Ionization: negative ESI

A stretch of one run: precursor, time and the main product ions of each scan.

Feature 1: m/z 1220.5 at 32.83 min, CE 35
{"peak_list": [[1174.1, 100], [1128.2, 1], [1106.3, 2]]}

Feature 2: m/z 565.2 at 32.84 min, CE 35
{"peak_list": [[496.7, 1], [446.0, 2], [445.1, 6], [272.1, 14], [271.1, 100], [177.1, 1]]}

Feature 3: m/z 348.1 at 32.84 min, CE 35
{"peak_list": [[305.0, 6], [304.0, 100], [290.8, 37], [281.0, 1], [278.9, 6], [208.0, 5], [207.0, 98]]}

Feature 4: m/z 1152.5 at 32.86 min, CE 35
{"peak_list": [[1106.3, 100]]}

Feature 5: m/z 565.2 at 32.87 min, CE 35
{"peak_list": [[519.0, 1], [496.6, 1], [446.1, 1], [445.1, 7], [272.0, 16], [271.1, 100], [177.0, 1]]}

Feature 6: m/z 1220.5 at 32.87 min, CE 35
{"peak_list": [[1174.1, 100], [1128.3, 2], [1106.4, 2]]}

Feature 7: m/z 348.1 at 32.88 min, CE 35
{"peak_list": [[320.8, 1], [305.0, 7], [304.0, 99], [303.0, 2], [290.8, 37], [280.9, 2], [278.9, 6], [233.1, 1], [207.9, 6], [206.9, 100]]}

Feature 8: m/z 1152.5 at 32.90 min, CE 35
{"peak_list": [[1106.2, 100]]}

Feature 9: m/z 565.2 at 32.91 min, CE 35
{"peak_list": [[446.2, 1], [445.1, 6], [272.1, 15], [271.0, 100], [177.1, 1]]}

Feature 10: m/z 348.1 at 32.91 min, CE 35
{"peak_list": [[305.1, 7], [304.0, 98], [290.8, 39], [281.0, 2], [278.8, 8], [208.0, 5], [206.9, 100]]}

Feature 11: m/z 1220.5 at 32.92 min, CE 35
{"peak_list": [[1174.1, 100], [1128.3, 1]]}

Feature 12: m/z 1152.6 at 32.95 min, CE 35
{"peak_list": [[1106.3, 100]]}

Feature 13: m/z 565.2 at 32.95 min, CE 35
{"peak_list": [[519.0, 4], [517.9, 1], [503.0, 1], [496.7, 1], [495.5, 1], [446.1, 1], [445.1, 6], [322.9, 1], [320.9, 1], [272.0, 13], [271.0, 100], [178.8, 2], [177.0, 2]]}

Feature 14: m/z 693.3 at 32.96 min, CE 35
{"peak_list": [[676.2, 1], [675.1, 5], [674.0, 1], [673.2, 1], [662.0, 1], [661.1, 2], [659.2, 2], [658.3, 1], [646.7, 2], [645.5, 2], [633.1, 1], [631.2, 2], [624.3, 1], [600.3, 2], [599.3, 5], [537.2, 19], [536.0, 100], [529.1, 1], [505.2, 2], [504.1, 2], [334.9, 3]]}

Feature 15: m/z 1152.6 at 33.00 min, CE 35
{"peak_list": [[1106.3, 100], [1104.4, 1]]}

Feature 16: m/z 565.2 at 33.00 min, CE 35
{"peak_list": [[548.0, 1], [546.9, 3], [520.9, 2], [520.0, 6], [518.9, 11], [517.8, 6], [517.0, 2], [513.2, 1], [508.8, 3], [508.0, 1], [507.0, 2], [504.6, 2], [503.4, 2], [497.7, 3], [496.8, 3], [496.2, 3], [492.1, 1], [481.3, 2], [445.1, 3], [400.7, 3], [388.7, 1], [348.0, 1], [323.0, 3], [321.0, 1], [313.0, 1], [272.0, 18], [271.0, 100], [177.0, 1]]}

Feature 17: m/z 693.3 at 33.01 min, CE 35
{"peak_list": [[676.1, 1], [675.0, 4], [661.1, 3], [659.2, 1], [646.1, 2], [645.3, 1], [633.1, 1], [599.3, 4], [537.1, 19], [536.0, 100], [504.2, 4], [335.0, 1]]}

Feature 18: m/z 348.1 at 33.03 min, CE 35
{"peak_list": [[305.0, 7], [304.0, 100], [290.9, 35], [290.3, 1], [281.0, 2], [278.9, 8], [208.0, 5], [207.0, 96]]}

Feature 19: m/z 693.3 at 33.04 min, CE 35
{"peak_list": [[675.0, 3], [673.5, 1], [661.2, 2], [633.2, 1], [599.5, 2], [537.2, 20], [536.1, 100], [505.0, 2], [504.0, 5]]}

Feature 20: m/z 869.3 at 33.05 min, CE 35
{"peak_list": [[852.1, 3], [851.1, 20], [850.4, 2], [838.1, 18], [837.1, 100], [823.1, 2], [822.1, 1], [821.1, 2], [820.1, 1], [819.2, 10], [806.2, 3], [805.3, 3], [800.6, 2], [777.0, 7], [711.9, 2], [710.9, 2], [710.1, 6], [708.1, 5], [707.2, 56], [689.1, 11], [675.1, 23], [670.4, 1], [668.1, 3], [657.2, 2], [646.9, 4], [615.1, 5], [526.1, 1], [524.7, 1]]}

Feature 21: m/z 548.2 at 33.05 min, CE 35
{"peak_list": [[530.2, 3], [515.2, 7], [514.1, 22], [504.8, 6], [503.9, 6], [503.1, 16], [501.9, 6], [500.6, 11], [489.0, 4], [488.0, 33], [481.3, 10], [480.7, 13], [479.9, 9], [478.8, 17], [462.8, 8], [459.0, 3], [458.0, 10], [428.0, 8], [413.8, 5], [412.7, 4], [387.1, 33], [385.9, 14], [383.1, 5], [343.2, 11], [342.1, 85], [341.3, 13], [325.2, 13], [324.1, 100]]}

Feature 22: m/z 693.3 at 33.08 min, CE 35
{"peak_list": [[675.1, 3], [661.1, 2], [632.9, 1], [599.3, 2], [537.1, 18], [536.1, 100], [504.0, 5]]}

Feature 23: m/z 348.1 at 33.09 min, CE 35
{"peak_list": [[320.9, 2], [305.1, 7], [304.0, 100], [301.0, 1], [290.9, 36], [281.0, 3], [278.8, 7], [208.1, 4], [207.0, 95]]}

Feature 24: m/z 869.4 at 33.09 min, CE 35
{"peak_list": [[852.2, 3], [851.0, 26], [838.2, 21], [837.1, 100], [835.2, 3], [819.0, 9], [810.2, 2], [809.1, 2], [806.2, 3], [805.2, 5], [776.9, 6], [711.2, 2], [710.1, 3], [708.2, 3], [707.2, 65], [705.1, 2], [690.1, 3], [689.1, 9], [676.2, 3], [675.1, 26], [670.3, 2], [669.3, 3], [668.2, 5], [657.2, 4], [647.2, 4], [615.1, 4], [550.2, 2], [525.0, 3]]}

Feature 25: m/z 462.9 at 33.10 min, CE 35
{"peak_list": [[446.0, 1], [445.1, 4], [443.6, 2], [418.9, 2], [417.9, 2], [416.9, 5], [416.0, 4], [415.2, 5], [405.9, 16], [404.8, 100], [404.1, 18], [403.3, 7], [395.8, 2], [394.9, 4], [379.8, 2], [304.4, 1], [302.1, 2], [301.0, 5], [255.3, 3], [221.9, 1], [220.7, 5], [218.9, 4], [162.9, 3], [161.0, 2]]}

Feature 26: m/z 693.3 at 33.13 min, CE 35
{"peak_list": [[675.1, 3], [661.2, 1], [537.0, 15], [536.1, 100], [504.1, 4]]}

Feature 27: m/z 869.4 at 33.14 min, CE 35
{"peak_list": [[852.1, 5], [850.9, 24], [838.1, 20], [837.1, 100], [835.0, 2], [823.9, 2], [821.8, 2], [820.9, 2], [819.9, 2], [819.1, 8], [809.0, 1], [806.3, 4], [805.2, 6], [777.1, 5], [712.0, 3], [710.1, 3], [708.0, 6], [707.1, 55], [689.1, 13], [676.0, 3], [675.1, 23], [669.3, 2], [668.2, 6], [657.2, 4], [647.1, 3], [615.2, 5], [524.9, 2], [507.3, 2]]}

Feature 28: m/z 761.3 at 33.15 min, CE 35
{"peak_list": [[743.5, 1], [742.3, 3], [740.0, 2], [724.3, 2], [718.1, 3], [716.8, 3], [715.9, 3], [714.9, 100], [714.2, 28], [713.1, 3], [708.8, 2], [701.9, 3], [696.2, 1], [693.1, 7], [692.3, 3], [655.3, 1], [629.1, 2], [623.9, 3], [601.8, 3], [600.1, 2], [599.1, 1], [598.2, 2], [557.9, 11], [555.1, 6], [541.0, 3], [538.1, 3], [450.3, 2], [413.7, 2]]}

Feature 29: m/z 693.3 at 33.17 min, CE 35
{"peak_list": [[675.2, 2], [633.2, 1], [537.1, 19], [536.1, 100], [505.1, 2], [504.0, 5]]}

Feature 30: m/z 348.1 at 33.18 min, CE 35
{"peak_list": [[320.9, 1], [305.0, 8], [304.0, 100], [291.8, 2], [290.8, 39], [280.9, 3], [278.9, 8], [208.1, 5], [207.0, 95]]}
